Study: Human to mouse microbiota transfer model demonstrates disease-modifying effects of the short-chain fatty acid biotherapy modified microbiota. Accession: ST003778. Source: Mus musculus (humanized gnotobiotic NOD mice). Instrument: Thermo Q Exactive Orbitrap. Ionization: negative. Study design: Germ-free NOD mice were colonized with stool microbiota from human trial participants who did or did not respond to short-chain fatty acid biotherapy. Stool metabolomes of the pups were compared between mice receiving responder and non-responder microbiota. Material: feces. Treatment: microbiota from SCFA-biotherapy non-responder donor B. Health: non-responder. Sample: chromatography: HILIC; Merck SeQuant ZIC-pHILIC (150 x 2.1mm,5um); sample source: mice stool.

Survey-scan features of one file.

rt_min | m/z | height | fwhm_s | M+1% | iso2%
4.46 | 415.358 | 8.3e5 | 7 | - | -
4.47 | 579.265 | 1.5e6 | 8 | - | -
4.47 | 361.180 | 1.4e6 | 16 | - | -
4.47 | 486.225 | 1.4e6 | 19 | - | -
4.47 | 511.328 | 1.3e6 | 13 | - | -
4.47 | 285.207 | 1.3e6 | 33 | - | -
4.47 | 324.218 | 1.2e6 | 7 | - | -
4.47 | 376.295 | 1.1e6 | 7 | - | -
4.47 | 271.166 | 1.1e6 | 17 | - | -
4.49 | 445.199 | 1.8e6 | 26 | - | -
4.49 | 533.303 | 1.6e6 | 12 | - | -
4.50 | 490.361 | 1.9e6 | 22 | - | -
4.50 | 392.218 | 1.6e6 | 18 | - | -
4.50 | 394.231 | 1.1e6 | 17 | - | -
4.52 | 279.283 | 2.4e6 | 17 | - | -
4.52 | 279.174 | 1.9e6 | 14 | - | -
4.52 | 404.273 | 1.5e6 | 9 | - | -
4.52 | 267.635 | 1.1e6 | 21 | - | -
4.52 | 626.388 | 9.9e5 | 12 | - | -
4.53 | 321.146 | 8.2e5 | 9 | - | -
4.53 | 92.065 | 7.0e5 | 14 | - | -
4.55 | 619.422 | 1.9e6 | 15 | - | -
4.55 | 480.309 | 1.6e6 | 21 | - | -
4.55 | 454.285 | 1.1e6 | 5 | - | -
4.55 | 219.086 | 9.9e5 | 12 | - | -
4.56 | 259.163 | 2.4e6 | 10 | - | -
4.56 | 449.327 | 2.2e6 | 10 | - | -
4.56 | 187.590 | 1.9e6 | 12 | - | -
4.56 | 298.117 | 1.0e6 | 8 | - | -
4.56 | 355.286 | 9.4e5 | 7 | - | -
4.58 | 319.132 | 1.6e6 | 17 | - | -
4.58 | 294.650 | 1.6e6 | 27 | - | -
4.58 | 279.274 | 1.2e6 | 6 | - | -
4.58 | 286.178 | 8.1e5 | 5 | - | -
4.59 | 353.197 | 1.5e6 | 20 | - | -
4.59 | 941.510 | 1.3e6 | 14 | - | -
4.59 | 301.143 | 1.0e6 | 17 | - | -
4.61 | 522.247 | 1.7e6 | 14 | - | -
4.61 | 333.147 | 1.5e6 | 35 | - | -
4.61 | 155.609 | 1.2e6 | 18 | - | -
4.61 | 463.306 | 1.1e6 | 19 | - | -
4.62 | 504.340 | 2.6e6 | 46 | - | -
4.62 | 115.076 | 2.1e6 | 6 | - | -
4.62 | 487.305 | 2.0e6 | 30 | - | -
4.62 | 583.286 | 2.0e6 | 40 | - | -
4.62 | 182.046 | 1.8e6 | 5 | - | -
4.62 | 351.217 | 1.4e6 | 17 | - | -
4.62 | 289.112 | 1.1e6 | 17 | - | -
4.62 | 475.257 | 1.1e6 | 24 | - | -
4.62 | 363.217 | 9.6e5 | 10 | - | -
4.64 | 375.273 | 1.8e6 | 14 | - | -
4.64 | 203.129 | 1.7e6 | 12 | - | -
4.64 | 447.311 | 1.3e6 | 31 | - | -
4.64 | 438.234 | 1.1e6 | 7 | - | -
4.65 | 374.172 | 2.4e6 | 17 | - | -
4.65 | 293.151 | 1.8e6 | 5 | - | -
4.65 | 415.187 | 1.6e6 | 22 | - | -
4.65 | 326.172 | 1.4e6 | 42 | - | -
4.65 | 253.145 | 1.3e6 | 14 | - | -
4.67 | 256.065 | 1.4e6 | 5 | - | -
4.67 | 142.100 | 8.1e5 | 9 | - | -
4.68 | 601.287 | 1.8e6 | 9 | - | -
4.68 | 237.124 | 1.6e6 | 20 | - | -
4.68 | 389.251 | 1.4e6 | 11 | - | -
4.68 | 348.158 | 1.4e6 | 7 | - | -
4.68 | 540.257 | 1.2e6 | 6 | - | -
4.68 | 242.176 | 1.1e6 | 9 | - | -
4.68 | 254.112 | 1.0e6 | 26 | - | -
4.68 | 344.180 | 9.7e5 | 6 | - | -
4.68 | 131.071 | 8.2e5 | 15 | - | -
4.70 | 425.218 | 2.7e6 | 7 | - | -
4.70 | 373.168 | 2.6e6 | 24 | - | -
4.70 | 373.259 | 2.5e6 | 53 | - | -
4.70 | 325.202 | 2.4e6 | 51 | - | -
4.70 | 183.103 | 2.3e6 | 7 | - | -
4.70 | 264.138 | 2.3e6 | 13 | - | -
4.70 | 357.214 | 2.1e6 | 9 | - | -
4.70 | 128.035 | 2.1e6 | 6 | - | -
4.70 | 255.160 | 2.0e6 | 5 | - | -
4.70 | 215.618 | 2.0e6 | 6 | - | -
4.70 | 235.152 | 2.0e6 | 9 | - | -
4.70 | 432.242 | 1.9e6 | 5 | - | -
4.70 | 233.604 | 1.9e6 | 6 | - | -
4.70 | 364.188 | 1.8e6 | 12 | - | -
4.70 | 222.119 | 1.7e6 | 5 | - | -
4.70 | 327.181 | 1.7e6 | 13 | - | -
4.70 | 450.297 | 1.6e6 | 12 | - | -
4.70 | 342.202 | 1.5e6 | 5 | - | -
4.70 | 424.277 | 1.5e6 | 9 | - | -
4.70 | 379.212 | 1.5e6 | 13 | - | -
4.70 | 230.159 | 1.5e6 | 10 | - | -
4.70 | 371.207 | 1.5e6 | 5 | - | -
4.70 | 469.226 | 1.4e6 | 20 | - | -
4.70 | 120.012 | 1.4e6 | 6 | - | -
4.70 | 209.118 | 1.4e6 | 8 | - | -
4.70 | 303.217 | 1.3e6 | 9 | - | -
4.70 | 157.087 | 1.2e6 | 8 | - | -
4.70 | 245.645 | 1.2e6 | 8 | - | -
4.70 | 369.191 | 1.2e6 | 5 | - | -
4.70 | 377.173 | 1.2e6 | 10 | - | -
4.70 | 269.176 | 1.2e6 | 9 | - | -
4.70 | 236.623 | 1.2e6 | 12 | - | -
4.70 | 468.214 | 1.1e6 | 10 | - | -
4.70 | 193.071 | 1.1e6 | 8 | - | -
4.70 | 241.145 | 1.1e6 | 17 | - | -
4.70 | 229.145 | 1.1e6 | 7 | - | -
4.70 | 464.277 | 1.0e6 | 11 | - | -
4.70 | 381.191 | 1.0e6 | 9 | - | -
4.70 | 279.088 | 9.8e5 | 9 | - | -
4.70 | 302.146 | 8.7e5 | 8 | - | -
4.71 | 403.202 | 2.6e6 | 5 | - | -
4.71 | 200.594 | 2.3e6 | 5 | - | -
4.71 | 276.139 | 2.3e6 | 7 | 44 | -
4.71 | 400.180 | 2.2e6 | 5 | - | -
4.71 | 485.222 | 2.2e6 | 6 | - | -
4.71 | 299.186 | 2.2e6 | 4 | - | -
4.71 | 471.242 | 2.2e6 | 8 | - | -
4.71 | 365.196 | 2.1e6 | 13 | - | -
4.71 | 317.197 | 2.0e6 | 5 | - | -
4.71 | 271.155 | 2.0e6 | 6 | - | -
4.71 | 357.191 | 1.9e6 | 8 | - | -
4.71 | 448.237 | 1.9e6 | 4 | - | -
4.71 | 389.193 | 1.9e6 | 9 | - | -
4.71 | 403.233 | 1.8e6 | 7 | - | -
4.71 | 163.105 | 1.8e6 | 5 | - | -
4.71 | 233.102 | 1.8e6 | 19 | - | -
4.71 | 201.113 | 1.8e6 | 8 | - | -
4.71 | 607.313 | 1.7e6 | 5 | - | -
4.71 | 309.146 | 1.7e6 | 18 | - | -
4.71 | 185.118 | 1.6e6 | 9 | - | -
4.71 | 154.062 | 1.6e6 | 14 | - | -
4.71 | 401.217 | 1.6e6 | 7 | - | -
4.71 | 489.271 | 1.5e6 | 5 | - | -
4.71 | 293.133 | 1.5e6 | 5 | - | -
4.71 | 223.615 | 1.4e6 | 8 | - | -
4.71 | 429.248 | 1.4e6 | 11 | - | -
4.71 | 355.212 | 1.4e6 | 6 | - | -
4.71 | 271.129 | 1.3e6 | 12 | - | -
4.71 | 264.623 | 1.3e6 | 5 | - | -
4.71 | 847.416 | 1.3e6 | 5 | - | -
4.71 | 539.250 | 1.2e6 | 7 | - | -
4.71 | 297.171 | 1.2e6 | 13 | - | -
4.71 | 267.160 | 1.2e6 | 23 | - | -
4.71 | 442.197 | 1.2e6 | 6 | - | -
4.71 | 362.227 | 1.1e6 | 5 | - | -
4.71 | 306.125 | 1.1e6 | 11 | - | -
4.71 | 169.087 | 1.0e6 | 17 | - | -
4.71 | 341.659 | 9.9e5 | 6 | - | -
4.71 | 207.086 | 9.9e5 | 6 | - | -
4.71 | 299.150 | 9.8e5 | 8 | - | -
4.71 | 197.091 | 9.5e5 | 6 | - | -
4.71 | 205.099 | 9.4e5 | 5 | - | -
4.71 | 358.170 | 9.2e5 | 7 | - | -
4.73 | 301.202 | 2.7e6 | 6 | - | -
4.73 | 244.115 | 2.0e6 | 4 | - | -
4.73 | 343.177 | 1.8e6 | 7 | - | -
4.73 | 503.250 | 1.3e6 | 11 | - | -
4.73 | 396.699 | 1.1e6 | 5 | - | -
4.73 | 289.166 | 1.1e6 | 5 | - | -
4.73 | 323.659 | 8.2e5 | 6 | - | -
4.73 | 227.155 | 7.9e5 | 5 | - | -
4.74 | 266.127 | 1.3e6 | 5 | - | -
4.74 | 408.148 | 1.1e6 | 5 | - | -
4.77 | 171.139 | 8.5e5 | 9 | - | -
4.79 | 225.161 | 1.2e6 | 10 | - | -
4.79 | 329.103 | 6.7e5 | 7 | - | -
4.80 | 449.327 | 6.2e5 | 9 | - | -
4.80 | 303.090 | 5.7e5 | 5 | - | -
4.82 | 378.119 | 7.4e5 | 11 | - | -
4.82 | 323.162 | 6.8e5 | 5 | - | -
4.82 | 245.644 | 6.2e5 | 5 | - | -
4.82 | 166.054 | 6.0e5 | 8 | - | -
4.82 | 339.072 | 4.2e5 | 6 | - | -
4.83 | 619.421 | 8.8e5 | 9 | - | -
4.83 | 100.985 | 8.7e5 | 9 | - | -
4.83 | 237.041 | 6.7e5 | 7 | - | -
4.83 | 348.193 | 6.2e5 | 7 | - | -
4.83 | 324.130 | 6.0e5 | 5 | - | -
4.85 | 313.109 | 8.4e5 | 10 | - | -
4.85 | 278.159 | 8.1e5 | 8 | - | -
4.85 | 462.298 | 6.8e5 | 8 | - | -
4.85 | 285.062 | 4.4e5 | 6 | - | -
4.86 | 259.163 | 1.9e6 | 8 | 37 | -
4.86 | 487.307 | 8.1e5 | 9 | - | -
4.86 | 515.121 | 7.1e5 | 6 | - | -
4.86 | 241.072 | 5.4e5 | 5 | - | -
4.88 | 490.362 | 9.9e5 | 17 | - | -
4.88 | 333.207 | 8.5e5 | 11 | - | -
4.88 | 287.057 | 7.2e5 | 5 | - | -
4.88 | 199.071 | 5.7e5 | 5 | - | -
4.89 | 458.276 | 2.2e6 | 9 | - | -
4.89 | 341.118 | 1.8e6 | 11 | - | -
4.89 | 815.566 | 1.3e6 | 5 | - | -
4.89 | 319.132 | 1.2e6 | 21 | - | -
4.89 | 620.300 | 8.5e5 | 9 | - | -
4.89 | 493.266 | 7.1e5 | 10 | - | -
4.89 | 408.180 | 6.4e5 | 13 | - | -
4.91 | 364.188 | 2.1e6 | 15 | - | -
4.91 | 309.146 | 1.6e6 | 12 | - | -
4.91 | 425.290 | 1.6e6 | 8 | - | -
4.91 | 215.618 | 1.5e6 | 6 | - | -
4.91 | 204.593 | 1.5e6 | 5 | - | -
4.91 | 293.134 | 1.3e6 | 7 | - | -
4.91 | 223.615 | 1.0e6 | 5 | - | -
4.91 | 362.174 | 9.5e5 | 6 | - | -
4.91 | 347.077 | 9.3e5 | 9 | - | -
4.91 | 349.163 | 7.2e5 | 6 | - | -
4.91 | 231.588 | 7.1e5 | 5 | - | -
4.91 | 376.104 | 5.7e5 | 22 | - | -
4.92 | 237.113 | 2.3e6 | 9 | - | -
4.92 | 466.291 | 2.3e6 | 8 | 29 | -
4.92 | 265.145 | 1.9e6 | 5 | - | -
4.92 | 334.177 | 1.7e6 | 6 | - | -
4.92 | 347.244 | 1.7e6 | 7 | - | -
4.92 | 283.130 | 1.7e6 | 5 | - | -
4.92 | 442.197 | 1.5e6 | 5 | - | -
4.92 | 371.229 | 1.5e6 | 4 | - | -
4.92 | 214.108 | 1.5e6 | 15 | - | -
4.92 | 275.187 | 1.4e6 | 6 | - | -
4.92 | 360.157 | 1.4e6 | 6 | - | -
4.92 | 405.162 | 1.4e6 | 9 | - | -
4.92 | 448.237 | 1.4e6 | 6 | - | -
4.92 | 395.184 | 1.4e6 | 6 | - | -
4.92 | 389.253 | 1.4e6 | 6 | - | -
4.92 | 418.191 | 1.3e6 | 4 | - | -
4.92 | 129.092 | 1.3e6 | 6 | - | -
4.92 | 539.250 | 1.3e6 | 5 | - | -
4.92 | 336.157 | 1.2e6 | 7 | - | -
4.92 | 373.187 | 1.1e6 | 11 | - | -
4.92 | 191.100 | 1.1e6 | 5 | - | -
4.92 | 399.203 | 1.1e6 | 8 | - | -
4.92 | 120.012 | 1.1e6 | 7 | - | -
4.92 | 419.184 | 1.1e6 | 4 | - | -
4.92 | 247.598 | 1.1e6 | 8 | - | -
4.92 | 245.139 | 1.0e6 | 10 | - | -
4.92 | 213.113 | 1.0e6 | 5 | - | -
4.92 | 284.113 | 1.0e6 | 19 | - | -
4.92 | 335.162 | 9.6e5 | 9 | - | -
4.92 | 277.122 | 9.5e5 | 15 | - | -
4.92 | 227.084 | 9.2e5 | 5 | - | -
4.92 | 303.181 | 9.1e5 | 16 | - | -
4.92 | 301.165 | 8.7e5 | 16 | - | -
4.92 | 327.157 | 8.2e5 | 7 | - | -
4.92 | 240.123 | 8.1e5 | 15 | - | -
4.92 | 375.274 | 8.1e5 | 19 | - | -
4.92 | 396.184 | 8.1e5 | 15 | - | -
4.92 | 269.151 | 7.9e5 | 9 | - | -
4.92 | 363.181 | 7.7e5 | 21 | - | -
4.92 | 335.223 | 7.6e5 | 5 | - | -
4.92 | 326.208 | 7.4e5 | 6 | - | -
4.92 | 265.120 | 7.4e5 | 14 | - | -
4.92 | 296.114 | 6.9e5 | 19 | - | -
4.92 | 101.820 | 6.7e5 | 5 | - | -
4.94 | 357.191 | 2.5e6 | 6 | - | -
4.94 | 485.220 | 2.5e6 | 8 | - | -
4.94 | 317.197 | 2.3e6 | 11 | - | -
4.94 | 356.183 | 2.2e6 | 11 | - | -
4.94 | 540.256 | 2.1e6 | 5 | 37 | -
4.94 | 174.097 | 1.9e6 | 7 | - | -
4.94 | 357.167 | 1.9e6 | 17 | - | -
4.94 | 421.161 | 1.8e6 | 6 | - | -
4.94 | 319.074 | 1.8e6 | 26 | - | -
4.94 | 325.141 | 1.8e6 | 11 | - | -
4.94 | 653.340 | 1.8e6 | 6 | - | -
4.94 | 401.217 | 1.8e6 | 11 | - | -
4.94 | 432.243 | 1.8e6 | 5 | - | -
4.94 | 349.202 | 1.8e6 | 15 | - | -
4.94 | 315.181 | 1.7e6 | 5 | - | -
4.94 | 281.140 | 1.7e6 | 5 | - | -
4.94 | 327.181 | 1.7e6 | 5 | - | -
4.94 | 266.127 | 1.7e6 | 5 | - | -
4.94 | 211.098 | 1.6e6 | 8 | - | -
4.94 | 157.087 | 1.6e6 | 9 | - | -
4.94 | 355.177 | 1.6e6 | 4 | - | -
4.94 | 431.252 | 1.6e6 | 5 | - | -
4.94 | 365.234 | 1.5e6 | 11 | - | -
4.94 | 195.588 | 1.4e6 | 5 | - | -
4.94 | 482.287 | 1.4e6 | 5 | - | -
4.94 | 319.213 | 1.4e6 | 5 | - | -
4.94 | 503.251 | 1.4e6 | 6 | - | -
4.94 | 401.241 | 1.3e6 | 5 | - | -
4.94 | 446.219 | 1.3e6 | 5 | - | -
4.94 | 317.115 | 1.3e6 | 9 | - | -
4.94 | 316.167 | 1.2e6 | 5 | - | -
4.94 | 533.262 | 1.2e6 | 6 | - | -
4.94 | 201.113 | 1.2e6 | 15 | - | -
4.94 | 505.745 | 1.1e6 | 8 | - | -
4.94 | 329.197 | 1.1e6 | 7 | - | -
4.94 | 332.165 | 1.1e6 | 6 | - | -
4.94 | 219.588 | 1.1e6 | 9 | - | -
4.94 | 211.081 | 1.1e6 | 5 | - | -
4.94 | 384.211 | 1.1e6 | 7 | - | -
4.94 | 136.069 | 1.0e6 | 11 | - | -
4.94 | 350.171 | 1.0e6 | 8 | - | -
4.94 | 299.186 | 9.9e5 | 9 | - | -
4.94 | 358.143 | 9.1e5 | 12 | - | -
4.94 | 361.140 | 8.4e5 | 15 | - | -
4.94 | 393.265 | 8.3e5 | 13 | - | -
4.94 | 175.098 | 7.8e5 | 13 | - | -
4.94 | 376.183 | 7.6e5 | 12 | - | -
4.94 | 207.067 | 7.6e5 | 9 | - | -
4.94 | 315.144 | 7.1e5 | 5 | - | -
4.94 | 187.097 | 6.9e5 | 7 | - | -
4.94 | 375.203 | 6.9e5 | 14 | - | -
4.94 | 401.193 | 6.8e5 | 7 | - | -
4.94 | 338.070 | 5.9e5 | 14 | - | -
4.94 | 303.135 | 5.9e5 | 6 | - | -
4.95 | 232.114 | 2.4e6 | 5 | - | -
4.95 | 393.167 | 2.3e6 | 13 | - | -
4.95 | 324.157 | 2.3e6 | 10 | 34 | -
4.95 | 450.224 | 2.2e6 | 5 | - | -
4.95 | 404.195 | 2.1e6 | 9 | 47 | -
4.95 | 403.202 | 2.0e6 | 7 | - | -
4.95 | 269.127 | 2.0e6 | 8 | - | -
4.95 | 455.731 | 1.9e6 | 5 | - | -
4.95 | 390.167 | 1.9e6 | 7 | - | -
4.95 | 289.166 | 1.7e6 | 10 | - | -
4.95 | 224.609 | 1.7e6 | 8 | - | -
4.95 | 486.223 | 1.5e6 | 5 | - | -
4.95 | 367.151 | 1.4e6 | 7 | - | -
4.95 | 227.104 | 1.3e6 | 15 | - | -
4.95 | 261.171 | 1.3e6 | 5 | - | -
4.95 | 313.165 | 1.1e6 | 6 | - | -
4.95 | 369.192 | 1.0e6 | 6 | - | -
4.95 | 202.076 | 1.0e6 | 11 | - | -
4.95 | 327.103 | 1.0e6 | 17 | - | -
4.95 | 363.154 | 1.0e6 | 14 | - | -
4.95 | 315.158 | 1.0e6 | 10 | - | -
4.95 | 603.324 | 8.6e5 | 6 | - | -
4.95 | 348.109 | 6.8e5 | 30 | - | -
4.95 | 305.107 | 6.4e5 | 14 | - | -
4.95 | 199.098 | 6.2e5 | 17 | - | -
4.95 | 360.109 | 5.5e5 | 25 | - | -
4.97 | 316.188 | 2.7e6 | 14 | - | -
4.97 | 318.151 | 1.3e6 | 11 | - | -
4.97 | 345.167 | 1.3e6 | 12 | - | -
4.97 | 465.235 | 1.2e6 | 6 | - | -
4.97 | 278.103 | 1.2e6 | 24 | - | -
4.97 | 200.093 | 1.1e6 | 21 | - | -
4.97 | 381.228 | 8.6e5 | 19 | - | -
4.97 | 809.396 | 7.5e5 | 9 | - | -
4.97 | 440.182 | 7.0e5 | 6 | - | -
4.97 | 212.092 | 6.7e5 | 16 | - | -
4.97 | 180.108 | 6.7e5 | 7 | - | -
4.98 | 444.246 | 5.9e5 | 10 | - | -
4.98 | 500.273 | 5.5e5 | 10 | - | -
5.00 | 185.106 | 1.6e6 | 10 | - | -
5.00 | 379.249 | 1.4e6 | 15 | - | -
5.00 | 265.072 | 6.3e5 | 17 | - | -
5.01 | 353.172 | 1.7e6 | 15 | - | -
5.01 | 406.198 | 8.1e5 | 9 | - | -
5.01 | 227.093 | 7.2e5 | 16 | - | -
5.01 | 318.099 | 6.9e5 | 17 | - | -
5.01 | 351.218 | 6.5e5 | 11 | - | -
5.01 | 619.421 | 5.9e5 | 59 | - | -
5.01 | 335.125 | 5.9e5 | 20 | - | -
5.01 | 285.134 | 5.1e5 | 18 | - | -
5.01 | 273.097 | 4.5e5 | 15 | - | -
5.01 | 124.040 | 4.0e5 | 27 | - | -
5.03 | 304.134 | 2.2e6 | 20 | - | -
5.03 | 371.218 | 2.1e6 | 9 | - | -
5.03 | 115.076 | 1.9e6 | 16 | - | -
5.03 | 299.150 | 1.6e6 | 22 | - | -
5.03 | 279.087 | 9.4e5 | 19 | - | -
5.03 | 243.135 | 8.0e5 | 10 | - | -
5.03 | 309.098 | 7.1e5 | 15 | - | -
5.03 | 426.160 | 7.0e5 | 9 | - | -
5.03 | 273.146 | 6.8e5 | 13 | - | -
5.03 | 321.146 | 6.7e5 | 23 | - | -
5.03 | 239.103 | 6.5e5 | 10 | - | -
5.03 | 545.129 | 5.7e5 | 15 | - | -
5.03 | 348.186 | 5.5e5 | 6 | - | -
5.03 | 255.051 | 5.1e5 | 14 | - | -
5.03 | 243.088 | 4.9e5 | 32 | - | -
5.03 | 370.096 | 3.7e5 | 12 | - | -
5.04 | 639.156 | 1.3e6 | 25 | 33 | -
5.04 | 440.151 | 9.3e5 | 11 | - | -
5.04 | 379.103 | 7.7e5 | 18 | - | -
5.04 | 449.109 | 6.6e5 | 7 | - | -
5.04 | 660.321 | 6.2e5 | 10 | - | -
5.04 | 172.098 | 5.7e5 | 13 | - | -
5.04 | 274.080 | 4.3e5 | 26 | - | -
5.04 | 195.067 | 4.3e5 | 25 | - | -
5.04 | 277.072 | 4.0e5 | 17 | - | -
5.04 | 351.109 | 3.9e5 | 32 | - | -
5.04 | 241.108 | 3.6e5 | 29 | - | -
5.06 | 254.102 | 1.6e6 | 21 | - | -
5.06 | 303.090 | 1.2e6 | 20 | - | -
5.06 | 241.119 | 1.1e6 | 26 | - | -
5.06 | 229.119 | 9.0e5 | 20 | - | -
5.06 | 337.092 | 8.9e5 | 20 | - | -
5.06 | 247.111 | 8.5e5 | 17 | - | -
5.06 | 549.237 | 7.2e5 | 16 | - | -
5.06 | 421.210 | 6.3e5 | 8 | - | -
5.06 | 267.087 | 6.1e5 | 18 | - | -
5.06 | 322.093 | 5.6e5 | 29 | - | -
5.06 | 287.056 | 5.4e5 | 13 | - | -
5.06 | 219.175 | 5.3e5 | 37 | - | -
5.06 | 362.125 | 5.3e5 | 20 | - | -
5.06 | 266.103 | 5.0e5 | 20 | - | -
